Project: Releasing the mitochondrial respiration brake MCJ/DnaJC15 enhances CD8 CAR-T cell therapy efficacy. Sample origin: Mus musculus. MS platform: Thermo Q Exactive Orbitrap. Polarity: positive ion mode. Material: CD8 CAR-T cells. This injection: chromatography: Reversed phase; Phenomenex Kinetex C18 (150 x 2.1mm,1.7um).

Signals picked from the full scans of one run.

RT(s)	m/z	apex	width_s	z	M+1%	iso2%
127	451.275	9.8e4	2	-	-	-
127	277.180	9.6e4	3	-	-	-
127	568.878	7.1e4	2	-	-	-
127	283.190	6.9e4	3	-	-	-
127	373.186	6.7e4	2	-	-	-
127	386.327	6.4e4	4	-	-	-
127	313.199	6.3e4	3	-	-	-
127	341.196	6.1e4	3	-	-	-
127	366.249	5.6e4	1	-	-	-
127	745.558	2.7e5	24	-	-	-
127	753.563	2.6e5	26	-	-	-
127	811.606	2.2e5	19	-	-	-
127	229.144	1.5e5	3	-	-	-
127	407.346	1.1e5	10	-	-	-
127	223.169	7.7e4	8	-	-	-
127	816.570	7.0e4	9	-	-	-
127	139.112	6.7e4	5	-	-	-
127	376.306	6.0e4	2	-	-	-
127	239.106	5.8e4	19	-	-	-
127	420.258	5.7e4	5	-	-	-
127	845.538	5.0e4	5	-	-	-
127	213.185	4.4e4	2	-	-	-
127	557.887	4.4e4	2	-	-	-
127	372.244	9.7e5	3	1	21	-
127	270.316	7.5e5	3	1	19	-
127	791.580	3.3e5	18	-	-	-
127	348.202	3.2e5	3	-	-	-
127	794.569	2.0e5	62	1	66	-
127	834.603	1.8e5	11	-	-	-
127	566.401	1.7e5	3	-	-	-
127	610.427	7.9e4	3	-	-	-
127	836.594	6.8e4	2	-	-	-
127	863.548	5.6e4	14	-	-	-
127	816.591	5.4e4	8	-	-	-
128	113.071	4.2e5	1	-	-	-
128	522.374	1.8e5	3	2	64	-
128	353.157	1.1e5	2	-	-	-
128	558.421	7.4e4	2	-	-	-
128	225.149	7.0e4	17	-	-	-
128	546.865	6.5e4	3	-	-	-
128	506.417	6.5e4	3	-	-	-
128	886.544	4.5e4	6	-	-	-
128	304.175	8.9e5	3	1	17	-
128	544.387	2.2e5	2	2	56	-
128	245.714	1.8e5	3	2	35	-
128	332.207	1.4e5	3	-	-	-
128	322.259	1.2e5	3	-	-	-
128	746.607	9.4e4	12	-	-	-
128	510.356	7.6e4	8	-	-	-
128	260.168	7.4e4	3	-	-	-
128	566.346	6.8e4	10	-	-	-
128	181.122	6.3e4	4	-	-	-
128	617.936	5.7e4	4	-	-	-
128	331.002	9.9e5	2	1	10	-
128	309.131	5.3e5	3	1	16	-
128	299.183	3.6e5	3	1	14	-
128	171.138	3.1e5	3	-	-	-
128	251.000	2.9e5	3	-	-	-
128	294.227	2.7e5	3	-	-	-
128	277.201	2.2e5	3	-	-	-
128	113.060	1.7e5	3	-	-	-
128	311.185	1.6e5	3	-	-	-
128	500.361	1.5e5	3	-	-	-
128	287.149	1.1e5	3	-	-	-
128	225.196	1.0e5	3	-	-	-
128	490.422	9.9e4	3	-	-	-
128	431.756	6.4e4	22	-	-	-
128	353.299	4.5e4	8	-	-	-
129	752.559	5.2e5	28	-	-	-
129	252.997	1.8e5	3	-	-	-
129	267.728	9.3e4	3	-	-	-
129	199.180	9.0e4	39	-	-	-
129	90.008	7.4e4	4	-	-	-
129	398.842	5.5e4	6	-	-	-
129	237.185	5.5e4	11	-	-	-
129	662.430	5.4e4	8	-	-	-
129	742.575	5.2e5	19	-	-	-
129	414.215	2.2e5	3	-	-	-
129	524.852	1.2e5	3	-	-	-
129	478.348	1.2e5	3	2	61	-
129	758.511	1.1e5	13	-	-	-
129	758.606	1.0e5	5	1	70	-
129	236.106	1.0e5	2	-	-	-
129	749.580	8.4e4	1	-	-	-
129	241.180	8.4e4	5	-	-	-
129	562.286	8.2e4	2	-	-	-
129	796.569	7.8e4	2	-	-	-
129	98.322	7.0e4	2	-	-	-
129	567.241	6.5e4	2	-	-	-
129	484.385	5.0e4	4	-	-	-
129	293.232	5.0e4	2	-	-	-
129	799.569	4.9e4	7	-	-	-
129	407.302	4.6e4	3	-	-	-
129	225.185	4.5e4	3	-	-	-
129	354.285	4.4e4	2	-	-	-
129	202.078	1.1e6	33	-	-	-
129	768.537	4.8e5	2	1	50	-
129	773.494	4.1e5	2	1	59	-
129	449.349	1.5e5	3	-	-	-
129	595.422	1.3e5	4	-	-	-
129	500.863	1.2e5	4	-	-	-
129	617.435	1.1e5	2	-	-	-
129	771.610	1.0e5	13	-	-	-
129	751.512	9.0e4	2	-	-	-
129	249.066	7.7e4	2	-	-	-
129	97.515	7.4e4	2	-	-	-
129	480.826	6.1e4	4	-	-	-
129	253.180	5.9e4	6	-	-	-
129	639.407	5.0e4	2	-	-	-
129	271.227	4.7e4	8	-	-	-
129	812.543	4.5e4	3	-	-	-
129	502.839	1.0e5	3	-	-	-
129	177.127	7.7e4	2	-	-	-
129	377.257	6.3e4	3	-	-	-
129	211.169	6.3e4	3	-	-	-
129	289.741	4.6e4	2	-	-	-
130	277.144	1.1e5	3	-	-	-
130	415.212	7.3e4	3	-	-	-
130	476.358	7.1e4	3	-	-	-
130	396.259	7.0e4	2	-	-	-
130	223.097	6.2e4	2	-	-	-
130	534.448	5.2e4	2	-	-	-
130	905.559	5.1e4	2	-	-	-
130	407.848	5.1e4	11	-	-	-
130	419.302	7.4e5	3	1	30	-
130	660.424	5.5e5	11	1	37	-
130	249.206	3.9e5	3	1	16	-
130	295.190	2.7e5	3	1	24	-
130	271.188	2.7e5	3	-	-	-
130	573.408	1.7e5	4	2	54	-
130	87.177	1.5e5	9	-	-	-
130	639.448	6.3e4	4	-	-	-
130	294.264	5.9e4	3	-	-	-
130	317.136	5.8e4	2	-	-	-
130	266.233	5.1e4	2	-	-	-
130	813.620	5.1e4	9	-	-	-
130	227.201	4.6e4	4	-	-	-
130	258.279	7.7e5	3	1	15	-
130	240.196	2.5e5	3	-	-	-
130	551.395	1.7e5	3	-	-	-
130	235.133	1.4e5	3	-	-	-
130	255.195	1.3e5	3	-	-	-
130	575.886	1.0e5	4	2	42	-
130	177.055	8.0e4	2	-	-	-
130	306.307	7.5e4	3	-	-	-
130	771.573	7.3e4	10	-	-	-
130	316.285	7.2e4	2	-	-	-
130	343.267	7.1e4	14	-	-	-
130	894.637	5.0e4	2	-	-	-
130	172.170	3.9e5	3	1	10	-
130	247.087	2.3e5	3	-	-	-
130	595.924	1.3e5	2	-	-	-
131	418.244	3.1e5	3	-	-	-
131	265.141	9.5e4	2	-	-	-
131	243.159	7.0e4	4	-	-	-
131	401.217	6.7e4	3	-	-	-
131	219.138	4.7e4	2	-	-	-
131	423.199	2.4e5	2	1	29	-
131	149.023	1.4e5	3	-	-	-
131	553.873	7.9e4	3	2	83	-
131	113.071	1.1e6	2	-	-	-
131	529.382	1.6e5	4	2	57	-
131	551.897	1.0e5	3	2	43	-
131	225.649	7.5e4	3	2	45	-
131	123.079	6.2e4	3	-	-	-
131	777.563	5.4e4	7	-	-	-
131	520.869	5.4e4	2	-	-	-
131	668.469	4.6e4	2	-	-	-
131	263.082	1.0e6	3	1	19	-
131	400.342	7.1e5	4	1	26	-
131	450.291	4.3e5	3	1	34	-
131	412.321	3.3e5	3	1	31	-
131	758.534	1.2e5	2	-	-	-
131	373.295	8.9e4	2	-	-	-
131	398.327	8.2e4	4	-	-	-
131	490.285	6.8e4	2	-	-	-
131	201.185	6.6e4	4	-	-	-
131	531.860	6.2e4	4	2	87	-
131	758.499	5.3e4	8	-	-	-
131	748.527	4.8e4	9	-	-	-
132	83.061	8.3e5	2	-	-	-
132	179.107	7.2e5	3	1	13	-
132	446.275	6.6e4	2	-	-	-
132	792.553	6.1e4	12	-	-	-
132	305.172	6.1e4	3	-	-	-
132	391.305	5.4e4	3	-	-	-
132	85.076	8.6e5	2	-	-	-
132	371.327	3.7e5	4	1	26	-
132	343.332	1.7e5	4	-	-	-
132	110.071	1.6e5	2	-	-	-
132	101.071	1.3e5	2	-	-	-
132	283.190	9.4e4	3	-	-	-
132	101.035	8.2e4	2	-	-	-
132	616.463	7.1e4	4	-	-	-
132	509.847	7.1e4	3	-	-	-
132	387.358	6.3e4	4	-	-	-
132	646.455	5.6e4	3	2	63	-
132	315.120	4.3e4	2	-	-	-
132	507.369	1.1e5	4	2	67	-
132	590.318	1.1e5	2	1	34	-
132	595.273	6.4e4	2	-	-	-
132	448.342	4.8e4	2	-	-	-
133	602.429	1.1e5	3	1	24	-
133	410.348	7.3e4	4	-	-	-
133	454.374	7.1e4	5	-	-	-
133	624.945	6.4e4	3	-	-	-
133	256.227	6.4e4	2	-	-	-
133	338.254	4.6e4	2	-	-	-
133	209.190	2.6e5	3	1	20	-
133	212.201	1.4e5	3	-	-	-
133	153.127	7.6e4	4	-	-	-
133	498.856	4.8e4	2	-	-	-
133	300.080	1.1e5	3	-	-	-
133	519.437	8.4e4	4	1	36	-
133	485.356	8.2e4	3	2	53	-
133	111.521	5.5e4	8	-	-	-
133	191.143	1.4e5	3	-	-	-
133	265.118	6.5e4	2	-	-	-
133	602.931	5.8e4	4	2	45	-
133	541.419	5.3e4	5	-	-	-
133	251.201	4.9e4	4	-	-	-
133	759.618	4.9e4	5	-	-	-
134	580.416	1.2e5	4	2	67	-
134	191.179	1.1e5	3	-	-	-
134	424.342	1.1e5	3	1	30	-
134	153.114	1.0e5	3	-	-	-
134	431.384	9.2e4	4	-	-	-
134	624.442	6.9e4	4	-	-	-
134	498.400	6.5e4	6	-	-	-
134	487.834	6.0e4	2	-	-	-
134	452.358	6.0e4	4	1	44	-
134	500.380	5.2e4	2	-	-	-
134	151.098	5.1e4	3	-	-	-
134	544.406	5.1e4	2	-	-	-
134	378.212	5.0e4	5	-	-	-
134	249.185	4.8e4	4	-	-	-
134	239.128	4.7e4	2	-	-	-
134	288.253	1.6e5	3	-	-	-
134	332.280	1.2e5	3	-	-	-
134	235.133	1.1e5	3	-	-	-
134	297.242	9.9e4	4	-	-	-
134	682.406	6.0e4	14	-	-	-
134	582.894	5.8e4	3	2	65	-
134	371.317	5.2e4	4	-	-	-
134	364.306	4.7e4	3	-	-	-
134	337.235	4.7e4	2	-	-	-
134	183.174	4.6e4	7	-	-	-
134	307.248	4.0e5	3	1	16	-
134	183.080	1.9e5	2	-	-	-
134	475.411	1.4e5	5	1	27	-
134	90.008	8.9e4	4	-	-	-
134	389.345	8.2e4	5	-	-	-
134	282.910	6.0e4	16	-	-	-
134	456.353	6.0e4	2	-	-	-
134	408.332	5.6e4	5	-	-	-
134	252.123	5.4e4	2	-	-	-
134	412.328	4.6e4	2	-	-	-
134	324.274	2.1e5	3	1	21	-
134	329.230	2.0e5	3	1	22	-
134	558.403	1.4e5	4	2	57	-
134	230.211	1.1e5	2	-	-	-
134	217.162	8.0e4	4	-	-	-
134	368.301	6.3e4	3	-	-	-
134	560.881	5.5e4	4	2	91	-
134	674.505	5.0e4	3	-	-	-
134	99.014	4.6e4	6	-	-	-
135	170.096	3.3e5	6	-	-	-
135	263.222	1.5e5	3	-	-	-
135	280.248	8.5e4	3	-	-	-
135	376.306	7.1e4	3	-	-	-
135	227.201	5.7e4	4	-	-	-
135	497.393	1.1e5	4	-	-	-
135	279.279	7.9e4	4	-	-	-
135	285.203	7.5e4	3	-	-	-
135	288.196	7.5e4	3	-	-	-
135	317.269	5.6e4	2	-	-	-
135	352.306	5.2e4	2	-	-	-
135	129.127	5.0e4	2	-	-	-
135	180.081	4.9e4	3	-	-	-
135	299.258	3.5e5	2	1	21	-
135	388.342	2.9e5	5	-	-	-
135	281.247	2.1e5	2	1	23	-
135	522.597	1.8e5	44	1	39	-
135	174.128	1.5e5	105	-	-	-
135	536.390	1.1e5	4	2	72	-
135	268.264	5.4e4	5	-	-	-
135	246.149	5.2e4	2	-	-	-
135	263.237	4.9e4	5	-	-	-
135	183.988	4.8e4	7	-	-	-
136	758.615	1.1e5	5	-	-	-
136	514.377	1.0e5	3	2	63	-
136	322.259	9.3e4	3	-	-	-
136	193.122	8.0e4	3	-	-	-
136	327.214	7.9e4	5	-	-	-
136	631.450	7.9e4	3	-	-	-
136	171.138	5.1e4	2	-	-	-
136	167.070	4.5e5	2	1	9	-
136	209.154	1.7e5	3	-	-	-
136	691.472	7.8e4	3	2	70	-
136	538.868	5.8e4	3	-	-	-
136	111.117	5.8e4	3	-	-	-
136	131.974	5.1e4	7	-	-	-
136	426.358	1.8e5	5	-	-	-
136	244.227	1.5e5	2	-	-	-
136	182.009	1.1e5	2	-	-	-
136	199.169	1.1e5	3	-	-	-
136	618.349	6.6e4	2	-	-	-
136	511.018	4.8e4	2	-	-	-
136	785.529	1.3e5	10	1	63	17
136	669.458	9.8e4	3	2	79	-
136	90.008	9.7e4	2	-	-	-
136	609.437	8.0e4	4	2	84	-
136	623.304	7.5e4	2	-	-	-
136	99.014	6.1e4	2	-	-	-
136	787.035	5.0e4	6	-	-	-
136	424.363	4.5e4	4	-	-	-
137	450.291	7.1e5	4	1	30	-
137	330.337	2.2e5	4	-	-	-
137	647.445	1.4e5	2	2	84	-
137	649.923	5.2e4	2	-	-	-
137	438.212	5.0e4	2	-	-	-
137	492.364	4.8e4	4	2	53	-
137	225.649	2.0e5	4	2	37	-
137	297.196	1.7e5	2	1	20	-
137	149.102	8.5e4	2	-	-	-
137	89.008	7.2e4	8	-	-	-
137	427.361	5.4e4	4	-	-	-
137	627.910	5.0e4	2	2	64	-
137	403.743	4.3e4	8	-	-	-
137	186.185	7.9e4	5	-	-	-
137	325.321	5.8e4	5	-	-	-
137	68.993	5.6e4	12	-	-	-
137	405.750	5.6e4	10	-	-	-
137	406.748	8.6e5	9	2	40	-
137	625.432	1.6e5	3	2	76	-
137	118.528	1.3e5	11	-	-	-
137	605.897	8.6e4	2	2	44	-
137	159.969	6.0e4	9	-	-	-
137	516.855	5.2e4	4	-	-	-
137	792.590	5.1e4	5	-	-	-
137	406.250	5.0e4	6	-	-	-
137	152.995	4.9e4	14	-	-	-
137	427.261	4.4e4	11	-	-	-
138	154.990	9.5e5	11	1	4	3
138	110.522	5.6e5	11	-	-	-
138	603.419	2.6e5	2	2	61	-
138	205.017	1.9e5	13	-	-	-
138	90.009	1.4e5	7	-	-	-
138	163.991	1.3e5	9	-	-	-
138	419.756	1.2e5	10	2	51	-
138	786.031	1.1e5	8	-	-	-
138	583.883	9.2e4	2	2	56	-
138	111.522	8.0e4	9	-	-	-
138	602.448	7.0e4	2	1	40	-
138	798.537	5.8e4	8	2	68	-
138	399.740	5.0e4	5	-	-	-
138	298.347	9.1e5	4	1	21	-
138	581.406	3.6e5	2	2	63	-
138	558.421	9.6e4	2	-	-	-
138	354.285	9.1e4	2	-	-	-
138	587.424	8.2e4	4	2	64	-
138	420.764	5.7e4	8	-	-	-
138	77.999	5.2e4	9	-	-	-
138	559.393	4.8e5	2	2	58	-
138	88.509	1.4e5	10	-	-	-
138	561.870	1.1e5	2	2	62	-
138	565.411	9.3e4	3	2	84	-
138	91.505	4.4e4	9	-	-	-
138	537.380	6.4e5	3	2	58	-
138	130.533	3.4e5	11	-	-	-
138	514.395	1.4e5	2	-	-	-
138	567.889	5.4e4	3	2	62	-
138	113.017	5.0e4	6	-	-	-
139	110.521	1.4e5	9	-	-	-
139	539.857	1.2e5	3	2	75	-
139	280.264	9.5e4	4	-	-	-
139	183.988	6.1e4	8	-	-	-
139	258.243	5.7e4	2	-	-	-
139	515.367	6.7e5	3	2	57	-
139	109.023	4.3e5	12	-	-	-
139	517.844	1.7e5	3	2	62	-
139	470.369	1.6e5	2	1	29	-
139	202.078	9.4e5	3	-	-	-
139	426.343	1.2e5	3	-	-	-
140	493.353	8.8e5	3	2	52	-
140	495.831	2.3e5	3	2	41	-
140	382.316	1.9e5	3	1	19	-
140	387.272	1.0e5	3	-	-	-
140	543.398	7.1e4	3	2	64	-
140	484.840	5.1e4	3	2	70	-
140	207.018	4.8e4	14	-	-	-
140	289.674	4.8e4	7	-	-	-
140	507.369	4.8e4	2	-	-	-
140	471.340	1.1e6	2	2	46	-
140	209.154	2.2e5	2	1	16	-
140	474.320	1.4e5	2	2	34	-
140	110.519	9.6e4	6	-	-	-
140	462.827	6.5e4	2	-	-	-
140	485.356	6.2e4	3	-	-	-
140	321.264	5.8e4	2	-	-	-
